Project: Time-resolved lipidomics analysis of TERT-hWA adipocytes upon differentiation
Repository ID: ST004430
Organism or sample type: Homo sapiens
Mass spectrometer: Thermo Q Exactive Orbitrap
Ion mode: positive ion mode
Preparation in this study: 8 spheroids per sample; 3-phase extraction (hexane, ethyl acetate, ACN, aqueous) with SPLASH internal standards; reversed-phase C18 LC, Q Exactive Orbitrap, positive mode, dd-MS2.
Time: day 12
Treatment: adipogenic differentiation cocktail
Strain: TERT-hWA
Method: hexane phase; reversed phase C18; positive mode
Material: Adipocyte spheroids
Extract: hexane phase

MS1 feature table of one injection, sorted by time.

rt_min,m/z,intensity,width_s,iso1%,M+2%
10.35,330.264,2.9e4,41,-,-
10.40,492.442,3.4e5,11,35,-
10.40,497.397,3.3e5,11,37,-
10.40,369.352,3.0e5,11,29,-
10.40,490.426,1.4e5,16,49,-
10.40,520.474,9.6e4,11,-,-
10.40,518.458,8.9e4,16,-,-
10.40,736.609,7.3e4,27,-,-
10.40,288.217,4.7e4,394,-,-
10.40,813.507,4.5e4,22,-,-
10.40,332.916,3.8e4,264,-,-
10.40,366.264,3.3e4,65,-,-
10.44,383.205,2.2e5,289,23,-
10.44,637.482,1.7e5,11,-,-
10.44,632.526,1.6e5,11,-,-
10.44,834.221,1.4e5,11,77,62
10.44,717.452,8.7e4,11,-,-
10.44,352.248,3.4e4,178,-,-
10.49,577.424,3.1e5,8,-,-
10.49,285.243,6.6e4,32,-,-
10.49,590.515,6.5e4,11,-,-
10.49,556.530,5.0e4,14,-,-
10.49,560.423,4.7e4,51,-,-
10.49,545.459,4.5e4,16,-,-
10.49,748.457,4.4e4,11,-,-
10.49,261.243,4.2e4,299,-,-
10.53,311.257,3.1e5,16,-,-
10.53,547.472,2.8e5,13,35,-
10.53,774.252,1.6e5,13,-,-
10.53,655.453,1.3e5,11,-,-
10.53,319.225,3.4e4,106,-,-
10.58,585.449,1.2e5,22,-,-
10.58,604.381,1.0e5,11,-,-
10.58,604.790,7.6e4,97,-,-
10.58,368.872,4.7e4,253,-,-
10.62,708.447,3.3e5,19,48,-
10.62,708.460,2.9e5,19,40,-
10.62,680.558,2.5e5,11,-,-
10.62,796.563,2.3e5,19,-,-
10.62,889.396,1.6e5,11,-,-
10.62,580.494,1.5e5,16,-,-
10.62,616.816,9.8e4,673,-,-
10.62,521.456,9.6e4,22,-,-
10.62,402.825,9.3e4,603,-,-
10.62,957.383,8.8e4,11,-,-
10.62,393.288,6.1e4,48,-,-
10.62,557.446,5.5e4,59,-,-
10.62,647.420,5.1e4,13,-,-
10.62,672.778,5.0e4,410,-,-
10.62,377.327,4.8e4,254,-,-
10.62,304.300,4.4e4,92,-,-
10.67,607.393,2.8e5,13,-,-
10.67,821.410,2.2e5,11,42,-
10.67,784.525,1.9e5,13,65,-
10.67,777.568,1.9e5,16,-,-
10.67,743.392,1.8e5,13,39,-
10.67,796.526,1.3e5,13,-,-
10.67,974.809,1.1e5,16,-,-
10.67,707.493,1.1e5,13,-,-
10.67,706.494,9.0e4,13,-,-
10.67,511.472,5.7e4,22,-,-
10.67,514.876,5.6e4,251,-,-
10.67,539.164,5.6e4,38,-,-
10.67,368.264,4.9e4,32,-,-
10.67,400.903,4.5e4,173,-,-
10.71,745.491,2.7e5,19,71,-
10.71,819.531,2.7e5,19,61,-
10.71,721.508,2.2e5,19,-,-
10.71,835.523,8.6e4,21,-,-
10.71,749.539,7.6e4,16,-,-
10.71,283.226,6.3e4,38,-,-
10.71,276.879,5.6e4,579,-,-
10.71,499.905,4.8e4,238,-,-
10.71,253.216,3.5e4,267,-,-
10.75,627.478,2.9e5,13,46,-
10.75,1075.713,2.1e5,21,69,30
10.75,963.587,7.2e4,21,-,-
10.80,608.526,2.4e5,40,48,-
10.80,670.150,7.7e4,11,-,-
10.80,850.608,6.0e4,11,-,-
10.80,272.945,5.5e4,283,-,-
10.80,740.765,4.6e4,22,-,-
10.80,489.395,4.6e4,16,-,-
10.85,300.896,1.3e5,719,-,-
10.85,269.175,4.2e4,70,-,-
10.89,613.481,1.8e5,27,-,-
10.89,614.484,1.6e5,70,31,-
10.89,566.479,6.0e4,14,-,-
10.89,494.831,5.1e4,113,-,-
10.89,359.859,4.8e4,95,-,-
10.89,504.861,4.7e4,103,-,-
10.89,439.872,4.1e4,59,-,-
10.89,480.354,3.7e4,70,-,-
10.89,312.230,3.6e4,32,-,-
10.93,533.455,6.3e4,13,-,-
10.93,422.290,3.8e4,38,-,-
10.93,356.910,3.4e4,41,-,-
10.93,261.131,3.0e4,35,-,-
10.98,1072.309,1.7e5,11,91,88
10.98,513.371,5.2e4,56,-,-
